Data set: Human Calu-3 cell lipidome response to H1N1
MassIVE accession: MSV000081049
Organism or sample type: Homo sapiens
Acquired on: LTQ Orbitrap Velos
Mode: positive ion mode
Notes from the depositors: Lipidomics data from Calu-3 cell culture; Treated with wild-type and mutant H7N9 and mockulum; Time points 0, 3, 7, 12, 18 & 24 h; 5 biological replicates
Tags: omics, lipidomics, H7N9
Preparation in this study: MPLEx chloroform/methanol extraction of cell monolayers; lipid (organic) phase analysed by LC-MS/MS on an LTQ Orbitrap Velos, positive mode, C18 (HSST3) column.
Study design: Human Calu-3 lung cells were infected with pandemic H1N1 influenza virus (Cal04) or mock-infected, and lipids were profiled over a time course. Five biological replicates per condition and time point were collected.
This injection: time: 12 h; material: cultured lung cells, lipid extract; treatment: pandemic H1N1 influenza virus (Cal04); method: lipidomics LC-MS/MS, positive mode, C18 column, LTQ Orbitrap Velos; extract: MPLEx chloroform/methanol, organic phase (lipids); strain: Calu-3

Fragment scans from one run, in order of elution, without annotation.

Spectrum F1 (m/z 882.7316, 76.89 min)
183.992|100
864.549|11
599.489|9
614.506|6
823.703|6
865.331|5
824.763|4
770.868|4
851.812|4
616.475|3
625.620|3
508.394|3
846.559|3
866.013|3
626.525|2
822.105|2
699.862|2
407.357|2
693.910|2
608.699|2
851.089|2

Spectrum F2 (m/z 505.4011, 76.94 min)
487.381|100
488.308|37
497.201|31
445.178|27
447.260|10
469.327|9
496.302|8
428.141|7
463.297|6
446.171|6
461.539|5
365.099|5
478.513|4
421.271|4
429.349|4
470.423|4
355.225|4
475.708|4
406.303|4
193.000|4
374.290|3
387.310|3

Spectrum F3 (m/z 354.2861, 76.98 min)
103.017|100
175.093|75
337.232|63
336.186|46
267.001|18
294.119|17
312.110|6
318.329|5
296.299|4
282.309|4
311.303|3
285.017|3
325.340|3
109.089|3
316.197|3
276.303|3
237.103|2
242.223|2
234.261|2
265.253|2
295.110|2
308.365|2

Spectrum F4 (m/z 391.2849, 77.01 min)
279.139|100
148.953|82
113.081|28
261.049|26
166.977|17
71.070|8
373.210|4

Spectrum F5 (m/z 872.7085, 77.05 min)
183.966|100
855.671|44
854.561|13
687.756|10
814.750|8
812.907|7
575.481|6
813.670|6
842.059|6
599.509|5
732.011|5
837.771|4
845.089|4
833.019|4
811.944|4
185.058|4
573.573|4
485.238|4
464.311|3
764.308|3
775.052|3
595.269|3

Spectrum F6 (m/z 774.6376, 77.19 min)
183.997|100
756.613|11
757.654|4
731.700|4
505.240|2
591.395|2

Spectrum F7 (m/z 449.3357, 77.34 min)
431.300|100
389.108|41
391.078|26
290.177|23
141.126|22
432.259|21
142.153|19
440.670|17
407.305|16
413.345|13
390.208|10
365.223|10
309.216|7
289.303|6
433.158|6
347.293|6
149.124|6
357.310|6
297.229|5
349.305|5
308.317|5
371.972|5

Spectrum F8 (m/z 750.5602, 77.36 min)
184.056|100
732.517|71
692.072|50
733.548|43
364.229|43
185.033|29
390.340|27
707.660|22
731.680|20
718.626|16
609.464|15
705.435|15
523.535|14
691.427|13
690.342|11
387.373|11
186.087|10
696.946|9
714.806|9
708.386|9
309.195|9
265.134|8

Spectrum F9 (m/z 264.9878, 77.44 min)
222.977|100
264.987|65
223.978|49
224.979|18
221.993|8
247.972|4
241.987|2

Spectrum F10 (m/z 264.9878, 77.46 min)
247.211|100
246.270|16
223.249|15
248.106|14
229.169|14
219.154|13
149.049|11
205.245|11
218.265|10
181.019|9
154.986|7
204.202|7
207.235|7
135.143|7
208.174|7
206.098|7
237.255|6
176.117|6
177.166|5
139.071|5
113.102|4
249.151|3

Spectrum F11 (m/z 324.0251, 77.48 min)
264.023|100
264.964|49
306.251|23
305.251|18
268.202|6
263.190|5
307.287|5
296.300|4
123.131|4
278.341|4
266.171|3
282.131|3
262.213|2
187.043|2
248.999|2

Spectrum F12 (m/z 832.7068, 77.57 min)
183.994|100
185.076|23
814.562|17
355.125|11
815.739|9
186.071|7
797.529|4
281.062|3
772.673|3
706.639|3
594.639|3
818.161|3
802.096|3
648.825|2
493.266|2
758.765|2
799.081|2
784.245|2
659.707|2

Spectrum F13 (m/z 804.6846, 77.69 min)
184.014|100
787.612|6
591.462|5
761.872|3
786.538|3
663.563|2
184.988|2

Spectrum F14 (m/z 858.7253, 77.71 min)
183.980|100
185.012|18
841.721|12
841.010|9
185.947|5
840.214|4
594.778|3
798.778|3
800.877|2
771.589|2

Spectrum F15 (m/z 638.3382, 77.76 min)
311.294|100
283.263|91
582.249|18
133.086|10
207.969|8
526.182|7
321.381|5
205.964|5
288.132|5
630.246|4
178.022|4
384.312|4
352.238|4
126.892|4
455.751|4
130.914|4

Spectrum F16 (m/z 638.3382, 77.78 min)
582.270|100
620.156|81
311.282|75
283.237|57
621.173|42
629.340|34
606.593|23
400.258|23
310.259|22
608.057|20
621.794|20
594.516|19
561.965|19
580.440|19
309.160|15
550.188|13
285.331|12
428.330|12
596.442|11
578.269|9
600.955|9
189.178|9

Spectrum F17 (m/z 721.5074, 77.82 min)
183.994|100
703.670|48
702.842|39
595.456|20
661.838|20
704.572|19
661.042|11
185.147|8
516.096|8
465.523|8
594.546|8
533.398|7
712.687|7
575.583|7
694.052|7
482.472|7
641.266|7
690.959|7
678.706|6
464.772|6
593.325|6
633.480|5

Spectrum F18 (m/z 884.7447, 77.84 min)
183.978|100
866.780|27
824.612|16
867.647|13
185.056|12
799.880|6
616.599|6
628.507|6
600.521|5
602.513|5
843.625|5
504.519|4
863.502|4
857.139|4
821.765|4
882.659|4
698.469|4
825.868|4
852.097|3
592.468|3
822.528|3
781.638|3

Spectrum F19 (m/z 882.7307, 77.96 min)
183.982|100
823.760|17
600.552|7
599.542|7
822.575|6
616.650|5
626.674|4
864.947|4
865.823|4
873.835|4
504.483|4
625.655|3
614.568|3
184.968|3
699.726|3
864.298|3
592.514|2
850.761|2

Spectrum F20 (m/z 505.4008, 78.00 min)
487.442|100
488.275|42
445.107|23
447.136|13
496.939|12
446.220|11
469.375|11
461.297|8
470.474|8
429.108|7
459.483|6
477.210|6
463.287|6
417.423|6
294.912|5
333.232|5
478.233|4
473.112|4
277.249|4
489.100|4
308.191|4
448.295|4

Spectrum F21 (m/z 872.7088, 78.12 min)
184.004|100
854.947|20
855.851|17
813.663|13
853.935|10
687.827|8
599.744|7
575.571|6
836.938|6
492.497|5
812.649|5
774.698|4
826.771|4
831.776|4
844.935|4
856.794|4
863.405|4
298.323|4
727.977|3
830.156|3
490.462|3
811.645|3

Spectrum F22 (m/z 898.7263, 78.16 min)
881.809|100
184.045|85
881.170|56
599.578|26
880.141|26
601.654|19
492.526|17
855.147|12
464.468|12
839.694|12
520.088|12
864.004|9
875.848|9
889.604|8
882.631|8
755.498|7
838.728|7
711.620|7
577.672|6
857.123|6
862.914|6
636.497|6

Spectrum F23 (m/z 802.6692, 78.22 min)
183.999|100
784.713|7
759.400|3
661.690|3

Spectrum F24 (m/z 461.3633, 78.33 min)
461.367|100
443.476|53
289.173|22
141.145|15
401.154|14
444.373|14
155.151|13
452.184|11
403.312|10
303.201|10
335.198|8
453.066|7
307.230|7
321.339|7
459.222|5
252.997|5
373.226|5
415.461|4
85.119|4
389.366|4
347.209|4
432.333|4

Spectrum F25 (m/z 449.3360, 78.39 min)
431.304|100
389.188|41
291.197|29
390.999|28
432.343|17
407.203|15
289.880|13
141.162|12
375.203|11
390.080|9
309.219|9
439.996|7
323.273|7
361.279|7
288.931|6
404.275|6
179.073|6
371.290|5
388.418|5
321.387|5
391.911|5
193.027|5

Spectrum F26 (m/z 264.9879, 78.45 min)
222.977|100
264.987|80
223.978|48
224.979|15
221.992|8
247.972|4

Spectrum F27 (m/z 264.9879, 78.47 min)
247.153|100
246.167|38
205.143|13
181.168|13
223.143|12
219.169|12
232.897|10
248.248|10
207.021|8
153.161|7
220.130|7
222.187|6
193.162|6
189.117|5
148.946|5
209.064|4
95.083|4
115.149|4
166.146|4
111.086|4
206.113|3
227.161|3

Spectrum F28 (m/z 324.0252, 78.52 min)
263.975|100
264.968|51
306.308|22
305.241|7
282.075|5
268.293|4
307.271|4
180.106|3
281.288|2
265.994|2
249.225|2

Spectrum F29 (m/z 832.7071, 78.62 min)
183.995|100
185.104|28
814.370|10
815.171|8
355.118|7
186.040|7
800.639|5
773.633|4
691.591|4
281.200|3
772.375|3
817.848|3
576.278|2
744.567|2
815.912|2
501.670|2
762.875|2
603.624|2
705.508|2
532.294|2

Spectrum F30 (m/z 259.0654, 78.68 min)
241.230|100
217.114|48
199.181|47
242.212|30
231.150|27
185.147|23
200.929|20
240.111|15
223.185|11
202.172|10
90.127|9
177.054|9
215.089|8
216.272|8
214.170|8
156.967|8
203.127|7
217.940|7
175.134|6
174.133|5
72.077|5
131.134|5
